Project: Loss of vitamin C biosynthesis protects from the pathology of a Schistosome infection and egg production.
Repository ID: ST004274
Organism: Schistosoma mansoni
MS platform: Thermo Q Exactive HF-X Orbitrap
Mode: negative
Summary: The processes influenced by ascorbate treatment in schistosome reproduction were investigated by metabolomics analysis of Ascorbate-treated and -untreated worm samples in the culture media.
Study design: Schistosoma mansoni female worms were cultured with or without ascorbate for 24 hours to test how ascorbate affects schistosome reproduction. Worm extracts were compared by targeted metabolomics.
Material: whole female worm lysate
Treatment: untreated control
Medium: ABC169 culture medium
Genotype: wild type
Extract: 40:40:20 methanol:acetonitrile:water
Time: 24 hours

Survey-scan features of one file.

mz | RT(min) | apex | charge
144.992 | 6.43 | 1.5e5 | -
164.836 | 6.43 | 1.3e5 | -
113.061 | 6.43 | 1.3e5 | -
211.134 | 6.43 | 1.1e5 | -
265.094 | 6.43 | 1.1e5 | -
424.144 | 6.43 | 1.1e5 | -
513.145 | 6.45 | 1.6e6 | -
425.141 | 6.45 | 4.8e5 | -
319.095 | 6.45 | 2.8e5 | -
757.253 | 6.45 | 2.2e5 | -
773.226 | 6.45 | 2.1e5 | -
123.056 | 6.45 | 1.5e5 | -
571.104 | 6.45 | 1.4e5 | -
282.252 | 6.45 | 1.1e5 | -
237.099 | 6.47 | 5.7e5 | -
215.091 | 6.47 | 2.9e5 | -
237.103 | 6.47 | 1.9e5 | -
377.090 | 6.47 | 1.4e5 | -
83.025 | 6.49 | 3.5e5 | -
109.041 | 6.49 | 3.2e5 | -
167.837 | 6.50 | 4.3e5 | -
319.006 | 6.50 | 2.8e5 | -
256.059 | 6.52 | 2.0e6 | 1
132.868 | 6.52 | 1.2e6 | -
283.030 | 6.52 | 9.4e5 | -
171.834 | 6.52 | 5.9e5 | -
169.834 | 6.52 | 5.7e5 | -
71.014 | 6.52 | 3.6e5 | -
282.034 | 6.52 | 2.9e5 | -
315.120 | 6.52 | 2.1e5 | -
128.063 | 6.52 | 1.7e5 | -
121.039 | 6.52 | 1.4e5 | -
216.971 | 6.52 | 1.1e5 | -
99.045 | 6.52 | 1.0e5 | -
275.044 | 6.54 | 7.8e5 | -
89.009 | 6.54 | 5.6e5 | -
170.792 | 6.54 | 1.4e5 | -
172.106 | 6.54 | 1.2e5 | -
199.098 | 6.54 | 1.2e5 | -
199.072 | 6.54 | 1.0e5 | -
127.040 | 6.54 | 1.0e5 | -
179.056 | 6.56 | 1.3e6 | -
174.827 | 6.56 | 1.3e6 | 1
113.024 | 6.56 | 9.3e5 | -
89.040 | 6.56 | 5.0e5 | -
215.092 | 6.56 | 2.8e5 | -
203.023 | 6.56 | 2.3e5 | -
296.053 | 6.56 | 2.0e5 | -
255.309 | 6.56 | 1.8e5 | -
255.225 | 6.56 | 1.6e5 | -
171.077 | 6.56 | 1.4e5 | -
353.009 | 6.56 | 1.3e5 | -
202.029 | 6.56 | 1.1e5 | -
145.062 | 6.56 | 1.0e5 | -
244.965 | 6.56 | 1.0e5 | -
215.028 | 6.58 | 1.9e5 | -
191.056 | 6.58 | 1.3e5 | -
146.867 | 6.58 | 1.1e5 | -
174.829 | 6.60 | 3.2e6 | -
217.003 | 6.60 | 1.9e6 | 1
197.808 | 6.60 | 9.1e5 | -
195.811 | 6.60 | 7.2e5 | -
187.042 | 6.60 | 5.4e5 | -
199.805 | 6.60 | 4.5e5 | -
114.078 | 6.60 | 4.2e5 | -
114.059 | 6.60 | 3.6e5 | -
217.037 | 6.60 | 3.1e5 | -
185.057 | 6.60 | 2.9e5 | -
192.959 | 6.60 | 2.5e5 | -
370.162 | 6.60 | 2.5e5 | -
202.026 | 6.60 | 2.5e5 | -
152.939 | 6.60 | 2.2e5 | -
212.951 | 6.60 | 1.7e5 | -
371.035 | 6.60 | 1.6e5 | -
152.937 | 6.60 | 1.4e5 | -
180.070 | 6.60 | 1.4e5 | -
145.087 | 6.60 | 1.3e5 | -
201.802 | 6.60 | 1.2e5 | -
154.934 | 6.60 | 1.1e5 | -
309.171 | 6.60 | 1.1e5 | -
115.060 | 6.62 | 1.1e6 | -
178.823 | 6.62 | 1.4e5 | -
176.829 | 6.62 | 1.1e5 | -
130.087 | 6.64 | 2.3e6 | -
355.062 | 6.64 | 4.9e5 | -
232.925 | 6.64 | 2.4e5 | -
255.242 | 6.64 | 1.5e5 | -
285.271 | 6.66 | 2.7e5 | -
271.228 | 6.66 | 1.8e5 | -
283.255 | 6.66 | 1.7e5 | -
136.040 | 6.68 | 2.3e6 | -
135.045 | 6.68 | 1.6e6 | -
115.040 | 6.68 | 8.2e5 | -
124.040 | 6.68 | 7.3e5 | -
114.034 | 6.68 | 4.2e5 | -
122.025 | 6.68 | 2.6e5 | -
152.884 | 6.68 | 1.3e5 | -
173.118 | 6.68 | 1.3e5 | -
283.353 | 6.68 | 1.3e5 | -
215.093 | 6.68 | 1.2e5 | -
311.958 | 6.68 | 1.1e5 | -
273.989 | 6.68 | 1.0e5 | -
174.829 | 6.69 | 2.3e6 | -
156.991 | 6.69 | 2.3e6 | -
201.025 | 6.69 | 1.8e6 | -
146.046 | 6.69 | 7.4e5 | -
238.025 | 6.69 | 5.7e5 | -
256.094 | 6.69 | 5.4e5 | -
116.972 | 6.69 | 4.5e5 | -
315.930 | 6.69 | 3.8e5 | -
71.014 | 6.69 | 3.3e5 | -
240.970 | 6.69 | 3.0e5 | -
163.040 | 6.69 | 2.9e5 | -
369.121 | 6.69 | 2.8e5 | -
402.117 | 6.69 | 2.8e5 | -
313.934 | 6.69 | 2.7e5 | -
193.013 | 6.69 | 2.6e5 | -
114.031 | 6.69 | 2.5e5 | -
216.043 | 6.69 | 2.3e5 | -
176.981 | 6.69 | 2.1e5 | -
253.999 | 6.69 | 2.0e5 | -
262.070 | 6.69 | 1.7e5 | -
119.050 | 6.69 | 1.6e5 | -
158.989 | 6.69 | 1.6e5 | -
126.019 | 6.69 | 1.6e5 | -
242.966 | 6.69 | 1.5e5 | -
240.022 | 6.69 | 1.5e5 | -
144.030 | 6.69 | 1.3e5 | -
198.954 | 6.69 | 1.3e5 | -
234.976 | 6.69 | 1.2e5 | -
317.928 | 6.69 | 1.2e5 | -
97.004 | 6.69 | 1.1e5 | -
337.044 | 6.69 | 1.1e5 | -
195.010 | 6.69 | 1.0e5 | -
209.934 | 6.69 | 1.0e5 | -
93.035 | 6.69 | 1.0e5 | -
135.971 | 6.71 | 1.7e6 | -
189.088 | 6.71 | 3.0e5 | -
129.019 | 6.73 | 1.3e6 | 1
89.026 | 6.73 | 9.5e5 | -
189.035 | 6.73 | 5.1e5 | -
106.041 | 6.73 | 4.9e5 | -
189.036 | 6.73 | 3.2e5 | -
137.035 | 6.73 | 1.8e5 | -
377.090 | 6.73 | 1.6e5 | -
99.009 | 6.75 | 1.2e6 | -
174.017 | 6.75 | 1.1e6 | -
242.115 | 6.75 | 1.3e5 | -
215.067 | 6.77 | 2.1e6 | 1
132.868 | 6.77 | 9.5e5 | -
134.865 | 6.77 | 4.6e5 | -
293.014 | 6.77 | 2.0e5 | -
379.105 | 6.77 | 1.9e5 | -
190.047 | 6.77 | 1.7e5 | -
180.069 | 6.77 | 1.2e5 | -
225.099 | 6.77 | 1.1e5 | -
172.832 | 6.79 | 8.2e5 | -
255.237 | 6.81 | 7.0e5 | -
283.355 | 6.81 | 1.0e5 | -
285.271 | 6.83 | 2.7e5 | -
255.309 | 6.83 | 2.4e5 | -
114.058 | 6.83 | 1.7e5 | -
283.175 | 6.85 | 1.5e5 | -
330.919 | 6.85 | 1.2e5 | -
174.829 | 6.87 | 1.6e6 | -
208.935 | 6.87 | 8.8e5 | -
130.957 | 6.87 | 7.5e5 | -
210.932 | 6.87 | 3.4e5 | -
145.062 | 6.87 | 3.4e5 | -
245.043 | 6.89 | 1.1e6 | 1
75.009 | 6.89 | 8.6e5 | -
174.827 | 6.89 | 7.6e5 | -
171.831 | 6.89 | 1.9e5 | -
246.110 | 6.89 | 1.8e5 | -
121.039 | 6.89 | 1.3e5 | -
371.136 | 6.90 | 3.5e5 | -
216.099 | 6.90 | 3.5e5 | -
79.957 | 6.90 | 2.8e5 | -
369.121 | 6.92 | 1.8e6 | 1
121.030 | 6.92 | 1.7e6 | -
376.118 | 6.92 | 5.0e5 | -
285.045 | 6.92 | 4.5e5 | -
368.125 | 6.92 | 4.4e5 | -
122.024 | 6.92 | 2.1e5 | -
244.167 | 6.92 | 2.0e5 | -
228.099 | 6.92 | 1.9e5 | -
284.049 | 6.92 | 1.2e5 | -
309.171 | 6.92 | 1.0e5 | -
135.971 | 6.94 | 2.5e6 | -
101.024 | 6.94 | 1.9e6 | -
132.868 | 6.94 | 1.4e6 | -
175.072 | 6.94 | 8.7e5 | -
123.902 | 6.94 | 8.5e5 | -
205.083 | 6.94 | 8.2e5 | -
167.837 | 6.94 | 7.6e5 | -
134.865 | 6.94 | 6.4e5 | -
169.834 | 6.94 | 6.3e5 | -
197.808 | 6.94 | 6.1e5 | -
160.842 | 6.94 | 5.0e5 | -
125.900 | 6.94 | 3.7e5 | -
